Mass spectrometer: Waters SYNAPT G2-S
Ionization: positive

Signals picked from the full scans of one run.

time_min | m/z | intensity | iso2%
4.62 | 133.102 | 2.6e3 | -
4.62 | 145.102 | 2.6e3 | -
4.62 | 132.081 | 2.6e3 | -
4.62 | 301.162 | 2.5e3 | -
4.68 | 429.173 | 4.4e4 | -
4.68 | 445.144 | 4.7e3 | -
4.68 | 253.142 | 4.6e3 | -
4.68 | 149.133 | 4.4e3 | -
4.68 | 197.081 | 4.2e3 | -
4.68 | 223.073 | 2.5e3 | -
4.76 | 203.109 | 9.5e3 | -
4.82 | 235.133 | 3.0e3 | -
4.88 | 369.152 | 2.4e5 | -
4.88 | 193.062 | 1.1e4 | -
4.88 | 391.134 | 1.1e4 | -
4.88 | 293.138 | 1.1e4 | -
4.88 | 385.123 | 1.0e4 | -
4.88 | 286.201 | 9.3e3 | -
4.88 | 291.120 | 2.7e3 | -
4.95 | 328.212 | 9.1e3 | -
4.95 | 333.131 | 3.4e3 | -
5.01 | 473.239 | 8.6e3 | -
5.09 | 163.076 | 3.1e3 | -
5.09 | 411.162 | 3.0e3 | -
5.15 | 330.228 | 4.8e4 | -
5.15 | 449.178 | 5.8e3 | -
5.15 | 180.102 | 4.2e3 | -
5.15 | 305.186 | 4.0e3 | -
5.23 | 267.121 | 6.5e4 | -
5.23 | 369.152 | 2.1e4 | -
5.23 | 209.118 | 7.7e3 | -
5.23 | 203.107 | 4.8e3 | -
5.23 | 283.086 | 3.4e3 | -
5.23 | 289.102 | 3.3e3 | -
5.23 | 191.107 | 3.0e3 | -
5.23 | 227.128 | 2.9e3 | -
5.23 | 149.097 | 2.5e3 | -
5.28 | 181.086 | 2.5e3 | -
5.34 | 303.086 | 9.5e3 | -
5.34 | 137.988 | 3.0e3 | -
5.34 | 385.146 | 2.6e3 | -
5.34 | 113.964 | 2.5e3 | -
5.42 | 195.912 | 3.4e3 | -
5.56 | 286.202 | 8.1e5 | -
5.56 | 227.128 | 2.7e4 | -
5.56 | 249.110 | 6.3e3 | -
5.56 | 235.170 | 3.3e3 | -
5.56 | 297.168 | 3.2e3 | -
5.61 | 330.227 | 6.7e3 | -
5.61 | 223.094 | 3.5e3 | -
5.61 | 237.185 | 2.8e3 | -
5.61 | 133.065 | 2.7e3 | -
5.69 | 463.157 | 5.9e4 | -
5.69 | 151.076 | 2.2e4 | -
5.69 | 123.081 | 2.9e3 | -
5.81 | 328.212 | 7.1e3 | -
5.81 | 409.147 | 5.7e3 | -
5.89 | 286.202 | 2.3e5 | -
5.89 | 189.091 | 8.8e3 | -
5.89 | 227.129 | 8.3e3 | -
5.89 | 130.051 | 5.6e3 | -
5.95 | 207.102 | 6.6e3 | -
5.95 | 125.097 | 5.1e3 | -
5.95 | 249.111 | 4.8e3 | -
5.95 | 191.106 | 3.2e3 | -
6.03 | 519.219 | 1.8e5 | -
6.03 | 285.185 | 5.9e4 | -
6.03 | 130.066 | 1.9e4 | -
6.03 | 369.152 | 7.4e3 | -
6.03 | 374.254 | 7.2e3 | -
6.03 | 159.118 | 6.9e3 | -
6.03 | 295.206 | 5.4e3 | -
6.03 | 147.117 | 4.7e3 | -
6.03 | 423.164 | 4.2e3 | -
6.03 | 117.071 | 3.8e3 | -
6.03 | 143.086 | 3.6e3 | -
6.03 | 128.063 | 3.4e3 | -
6.03 | 141.070 | 3.3e3 | -
6.03 | 157.102 | 3.2e3 | -
6.03 | 211.148 | 2.9e3 | -
6.09 | 330.228 | 7.7e4 | 8
6.09 | 341.121 | 1.2e4 | -
6.09 | 180.102 | 1.2e4 | -
6.09 | 298.201 | 1.2e4 | -
6.09 | 469.204 | 1.1e4 | -
6.09 | 203.107 | 9.6e3 | -
6.09 | 247.133 | 6.8e3 | -
6.09 | 229.123 | 6.5e3 | -
6.09 | 463.158 | 4.5e3 | -
6.09 | 201.128 | 4.2e3 | -
6.09 | 187.112 | 3.5e3 | -
6.09 | 229.143 | 3.4e3 | -
6.09 | 217.123 | 2.5e3 | -
6.09 | 499.215 | 2.4e3 | -
6.17 | 400.270 | 1.9e4 | -
6.17 | 430.295 | 1.6e4 | -
6.17 | 501.231 | 8.2e3 | -
6.17 | 411.199 | 6.4e3 | -
6.17 | 455.225 | 5.1e3 | -
6.17 | 401.179 | 3.1e3 | -
6.17 | 427.158 | 2.7e3 | -
6.23 | 310.202 | 1.8e6 | -
6.23 | 312.217 | 4.2e5 | -
6.23 | 464.192 | 7.8e4 | -
6.23 | 329.212 | 5.0e4 | -
6.23 | 251.128 | 4.1e4 | -
6.23 | 411.162 | 3.0e4 | -
6.23 | 565.261 | 3.0e4 | -
6.23 | 247.094 | 2.3e4 | -
6.23 | 249.112 | 1.5e4 | -
6.23 | 207.102 | 1.1e4 | -
6.23 | 455.188 | 1.1e4 | -
6.23 | 324.181 | 1.0e4 | -
6.23 | 189.091 | 1.0e4 | -
6.23 | 385.147 | 9.6e3 | -
6.23 | 314.222 | 8.9e3 | -
6.23 | 349.236 | 8.7e3 | -
6.23 | 147.081 | 8.1e3 | -
6.23 | 317.212 | 7.9e3 | -
6.23 | 299.201 | 7.5e3 | -
6.23 | 507.258 | 7.1e3 | -
6.23 | 161.097 | 6.6e3 | -
6.23 | 149.133 | 5.9e3 | -
6.23 | 269.190 | 5.2e3 | -
6.23 | 121.066 | 4.4e3 | -
6.23 | 105.071 | 3.6e3 | -
6.23 | 107.086 | 2.9e3 | -
6.23 | 433.146 | 2.7e3 | -
6.23 | 471.220 | 2.5e3 | -
6.29 | 300.217 | 3.6e5 | -
6.29 | 291.121 | 1.9e4 | -
6.29 | 332.186 | 1.8e4 | -
6.29 | 273.110 | 9.5e3 | -
6.29 | 449.178 | 7.6e3 | -
6.29 | 115.055 | 5.6e3 | -
6.29 | 131.086 | 4.7e3 | -
6.29 | 139.113 | 4.0e3 | -
6.29 | 263.127 | 3.7e3 | -
6.29 | 233.117 | 3.5e3 | -
6.29 | 163.076 | 3.2e3 | -
6.29 | 233.154 | 2.7e3 | -
6.29 | 219.138 | 2.7e3 | -
6.29 | 334.200 | 2.5e3 | -
6.37 | 318.210 | 3.9e4 | -
6.37 | 457.204 | 3.1e4 | -
6.37 | 365.121 | 1.4e4 | -
6.37 | 297.168 | 1.1e4 | -
6.37 | 409.147 | 1.0e4 | -
6.37 | 605.256 | 7.7e3 | -
6.37 | 316.157 | 6.9e3 | -
6.37 | 205.159 | 5.4e3 | -
6.37 | 281.173 | 3.2e3 | -
6.37 | 187.149 | 3.1e3 | -
6.37 | 133.102 | 2.7e3 | -
6.43 | 288.160 | 9.4e4 | -
6.43 | 493.168 | 3.2e4 | -
6.43 | 505.241 | 2.9e4 | -
6.43 | 285.182 | 1.5e4 | -
6.43 | 271.206 | 1.4e4 | -
6.43 | 486.174 | 1.3e4 | -
6.43 | 121.102 | 1.1e4 | -
6.43 | 253.195 | 9.3e3 | -
6.43 | 149.097 | 8.9e3 | -
6.43 | 358.259 | 8.1e3 | -
6.43 | 310.142 | 7.5e3 | -
6.43 | 535.251 | 6.0e3 | -
6.43 | 203.070 | 5.6e3 | -
6.43 | 167.107 | 3.6e3 | -
6.51 | 367.136 | 3.0e4 | -
6.51 | 204.087 | 1.2e4 | -
6.51 | 398.254 | 9.3e3 | -
6.51 | 327.144 | 8.6e3 | -
6.51 | 275.128 | 7.4e3 | -
6.51 | 123.118 | 6.1e3 | -
6.51 | 305.186 | 6.0e3 | -
6.51 | 413.178 | 5.4e3 | -
6.51 | 151.112 | 4.6e3 | -
6.51 | 349.200 | 4.0e3 | -
6.51 | 235.132 | 3.8e3 | -
6.57 | 336.217 | 2.4e5 | -
6.57 | 253.143 | 1.1e4 | -
6.57 | 354.228 | 9.6e3 | -
6.57 | 165.091 | 9.1e3 | -
6.57 | 293.136 | 6.1e3 | -
6.57 | 199.022 | 5.8e3 | -
6.57 | 191.106 | 4.5e3 | -
6.57 | 237.148 | 4.1e3 | -
6.57 | 119.086 | 3.6e3 | -
6.57 | 302.175 | 2.8e3 | -
6.65 | 356.243 | 9.7e4 | -
6.65 | 330.228 | 5.6e4 | -
6.65 | 529.261 | 1.8e4 | -
6.65 | 400.269 | 9.0e3 | -
6.65 | 265.141 | 8.8e3 | -
6.65 | 344.243 | 7.7e3 | -
6.65 | 343.136 | 3.7e3 | -
6.65 | 287.201 | 3.7e3 | -
6.65 | 277.216 | 3.4e3 | -
6.65 | 490.206 | 3.2e3 | -
6.65 | 135.117 | 2.9e3 | -
